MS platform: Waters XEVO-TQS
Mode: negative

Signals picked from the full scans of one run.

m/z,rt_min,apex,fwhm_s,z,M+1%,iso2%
281.099,8.09,2.2e7,6,-,-,-
281.163,8.09,2.1e7,8,-,-,-
280.907,8.09,1.8e7,8,-,-,-
280.971,8.09,1.6e7,8,-,-,-
280.843,8.09,1.5e7,8,-,-,-
403.206,8.12,2.0e7,12,-,-,-
403.334,8.12,1.9e7,6,-,-,-
403.462,8.12,1.8e7,8,-,-,-
403.270,8.12,1.7e7,10,-,-,-
403.013,8.12,1.7e7,6,-,-,-
403.398,8.12,1.7e7,14,-,-,-
403.590,8.12,1.5e7,6,-,-,-
403.142,8.12,1.5e7,12,-,-,-
402.949,8.12,1.5e7,10,-,-,-
475.300,8.26,5.7e7,10,-,-,-
475.172,8.26,5.6e7,10,-,-,-
475.364,8.26,5.5e7,10,-,-,-
475.108,8.26,5.5e7,10,-,-,-
475.044,8.26,5.2e7,10,-,-,-
475.428,8.26,5.2e7,10,-,-,-
475.236,8.26,5.0e7,10,-,-,-
474.980,8.26,4.8e7,10,-,-,-
475.556,8.26,4.8e7,10,-,-,-
475.492,8.26,4.6e7,10,-,-,-
474.916,8.26,4.3e7,10,-,-,-
475.684,8.26,4.0e7,10,-,-,-
475.620,8.26,3.8e7,10,-,-,-
474.852,8.26,3.6e7,10,-,-,-
475.748,8.26,3.4e7,12,-,-,-
474.788,8.26,3.0e7,10,-,-,-
476.196,8.26,2.5e7,10,-,-,-
476.389,8.26,2.2e7,8,-,-,-
476.453,8.26,2.1e7,12,-,-,-
476.068,8.26,2.1e7,10,-,-,-
476.132,8.26,2.1e7,10,-,-,-
476.260,8.26,2.1e7,8,-,-,-
476.517,8.26,2.0e7,8,-,-,-
476.325,8.26,1.9e7,10,-,-,-
476.581,8.26,1.9e7,14,-,-,-
474.724,8.26,1.7e7,8,-,-,-
476.709,8.26,1.5e7,12,-,-,-
178.898,8.29,6.2e7,61,-,-,-
521.398,8.29,6.0e7,8,-,-,-
521.206,8.29,5.6e7,8,-,-,-
521.078,8.29,5.3e7,8,-,-,-
521.270,8.29,5.2e7,8,-,-,-
521.334,8.29,5.2e7,8,-,-,-
521.526,8.29,5.1e7,8,-,-,-
521.142,8.29,5.1e7,8,-,-,-
521.014,8.29,5.0e7,8,-,-,-
521.462,8.29,4.9e7,8,-,-,-
520.950,8.29,4.7e7,8,-,-,-
521.783,8.29,4.6e7,8,-,-,-
521.590,8.29,4.5e7,8,-,-,-
521.911,8.29,4.4e7,8,-,-,-
520.822,8.29,4.2e7,8,-,-,-
521.719,8.29,4.1e7,8,-,-,-
520.886,8.29,4.1e7,8,-,-,-
521.847,8.29,4.0e7,8,-,-,-
521.654,8.29,3.9e7,10,-,-,-
180.819,8.29,3.7e7,61,-,-,-
521.975,8.29,3.5e7,8,-,-,-
522.039,8.29,3.5e7,6,-,-,-
475.812,8.29,3.4e7,10,-,-,-
181.075,8.29,2.9e7,59,-,-,-
181.139,8.29,2.9e7,59,-,-,-
475.876,8.29,2.8e7,14,-,-,-
522.103,8.29,2.7e7,8,-,-,-
475.940,8.29,2.5e7,10,-,-,-
476.004,8.29,2.3e7,10,-,-,-
520.758,8.29,2.2e7,8,-,-,-
522.167,8.29,2.2e7,8,-,-,-
522.231,8.29,2.2e7,8,-,-,-
522.295,8.29,2.0e7,8,-,-,-
522.359,8.29,2.0e7,8,-,-,-
247.609,8.29,1.8e7,84,-,-,-
247.865,8.29,1.7e7,71,-,-,-
522.423,8.29,1.7e7,6,-,-,-
169.036,8.33,6.9e7,84,-,-,-
169.164,8.33,6.5e7,41,-,-,-
168.716,8.33,6.3e7,82,-,-,-
168.908,8.33,6.2e7,82,-,-,-
168.844,8.33,6.0e7,84,-,-,-
168.780,8.33,5.9e7,88,-,-,-
178.770,8.33,5.9e7,57,-,-,-
178.834,8.33,5.8e7,57,-,-,-
178.642,8.33,5.7e7,57,-,-,-
169.292,8.33,5.4e7,43,-,-,-
179.090,8.33,5.3e7,41,-,-,-
178.962,8.33,5.1e7,59,-,-,-
178.578,8.33,5.0e7,57,-,-,-
179.026,8.33,4.6e7,59,-,-,-
169.356,8.33,4.6e7,18,-,-,-
179.154,8.33,4.6e7,43,-,-,-
178.514,8.33,4.5e7,59,-,-,-
179.218,8.33,4.2e7,20,-,-,-
180.883,8.33,3.6e7,59,-,-,-
180.947,8.33,3.4e7,63,-,-,-
181.011,8.33,3.2e7,59,-,-,-
180.691,8.33,3.1e7,61,-,-,-
179.282,8.33,3.1e7,16,-,-,-
181.203,8.33,3.1e7,18,-,-,-
180.627,8.33,3.0e7,59,-,-,-
180.435,8.33,2.6e7,41,-,-,-
181.267,8.33,2.3e7,16,-,-,-
247.929,8.33,1.7e7,82,-,-,-
169.228,8.36,6.0e7,80,-,-,-
178.450,8.36,4.0e7,57,-,-,-
180.755,8.36,3.4e7,57,-,-,-
178.386,8.36,3.2e7,65,-,-,-
168.460,8.36,2.9e7,82,-,-,-
180.499,8.36,2.7e7,43,-,-,-
179.346,8.36,2.1e7,20,-,-,-
247.417,8.36,1.7e7,69,-,-,-
178.706,8.39,5.7e7,57,-,-,-
180.563,8.39,3.0e7,59,-,-,-
169.484,8.39,2.1e7,12,-,-,-
181.331,8.39,1.9e7,10,-,-,-
247.545,8.39,1.7e7,82,-,-,-
168.652,8.43,5.3e7,84,-,-,-
168.588,8.43,4.8e7,84,-,-,-
168.524,8.43,4.1e7,84,-,-,-
459.806,8.43,3.8e7,14,-,-,-
169.420,8.43,3.4e7,16,-,-,-
459.998,8.43,2.9e7,18,-,-,-
62.277,8.43,2.0e7,10,-,-,-
248.057,8.43,2.0e7,75,-,-,-
180.371,8.43,1.8e7,55,-,-,-
460.830,8.43,1.7e7,12,-,-,-
178.321,8.43,1.6e7,80,-,-,-
248.186,8.43,1.6e7,47,-,-,-
850.278,8.43,1.5e7,31,-,-,-
460.894,8.43,1.5e7,12,-,-,-
849.766,8.43,1.5e7,41,-,-,-
283.532,8.46,1.3e8,6,-,-,-
283.404,8.46,1.3e8,8,-,-,-
283.468,8.46,1.3e8,8,-,-,-
282.892,8.46,1.3e8,8,-,-,-
282.828,8.46,1.3e8,8,-,-,-
283.596,8.46,1.3e8,6,-,-,-
283.660,8.46,1.3e8,6,-,-,-
283.724,8.46,1.2e8,6,-,-,-
283.788,8.46,9.2e7,6,-,-,-
458.973,8.46,5.2e7,16,-,-,-
458.909,8.46,5.0e7,14,-,-,-
459.614,8.46,4.8e7,14,-,-,-
458.845,8.46,4.0e7,16,-,-,-
459.742,8.46,4.0e7,14,-,-,-
459.870,8.46,3.8e7,12,-,-,-
459.934,8.46,3.6e7,16,-,-,-
460.126,8.46,2.8e7,20,-,-,-
460.254,8.46,2.4e7,18,-,-,-
460.062,8.46,2.4e7,14,-,-,-
132.469,8.46,2.3e7,84,-,-,-
247.801,8.46,2.1e7,77,-,-,-
460.510,8.46,2.0e7,16,-,-,-
460.446,8.46,2.0e7,20,-,-,-
247.993,8.46,1.8e7,88,-,-,-
247.481,8.46,1.8e7,90,-,-,-
248.121,8.46,1.7e7,86,-,-,-
460.766,8.46,1.6e7,14,-,-,-
460.638,8.46,1.6e7,22,-,-,-
136.568,8.46,1.5e7,14,-,-,-
283.340,8.50,1.3e8,8,-,-,-
283.212,8.50,1.3e8,8,-,-,-
283.148,8.50,1.3e8,8,-,-,-
283.084,8.50,1.3e8,8,-,-,-
283.020,8.50,1.3e8,8,-,-,-
283.276,8.50,1.3e8,12,-,-,-
282.956,8.50,1.3e8,8,-,-,-
459.294,8.50,6.3e7,20,-,-,-
459.101,8.50,6.2e7,16,-,-,-
459.422,8.50,6.2e7,16,-,-,-
459.358,8.50,6.1e7,16,-,-,-
459.230,8.50,6.0e7,16,-,-,-
459.037,8.50,5.6e7,16,-,-,-
459.165,8.50,5.5e7,16,-,-,-
459.486,8.50,5.3e7,18,-,-,-
459.550,8.50,4.9e7,16,-,-,-
459.678,8.50,3.8e7,16,-,-,-
460.318,8.50,2.7e7,22,-,-,-
458.781,8.50,2.7e7,16,-,-,-
460.382,8.50,2.5e7,18,-,-,-
460.190,8.50,2.4e7,24,-,-,-
460.574,8.50,2.0e7,20,-,-,-
460.702,8.50,1.7e7,8,-,-,-
694.644,8.53,1.6e7,37,-,-,-
458.717,8.53,1.6e7,16,-,-,-
832.417,8.56,4.6e7,53,-,-,-
832.545,8.56,4.5e7,47,-,-,-
832.673,8.56,4.2e7,53,-,-,-
666.411,8.56,2.4e7,33,-,-,-
831.584,8.56,1.9e7,59,-,-,-
849.446,8.56,1.7e7,51,-,-,-
849.254,8.56,1.5e7,53,-,-,-
832.609,8.60,4.7e7,49,-,-,-
666.475,8.60,2.7e7,31,-,-,-
666.795,8.60,2.7e7,27,-,-,-
666.347,8.60,2.6e7,31,-,-,-
666.667,8.60,2.5e7,35,-,-,-
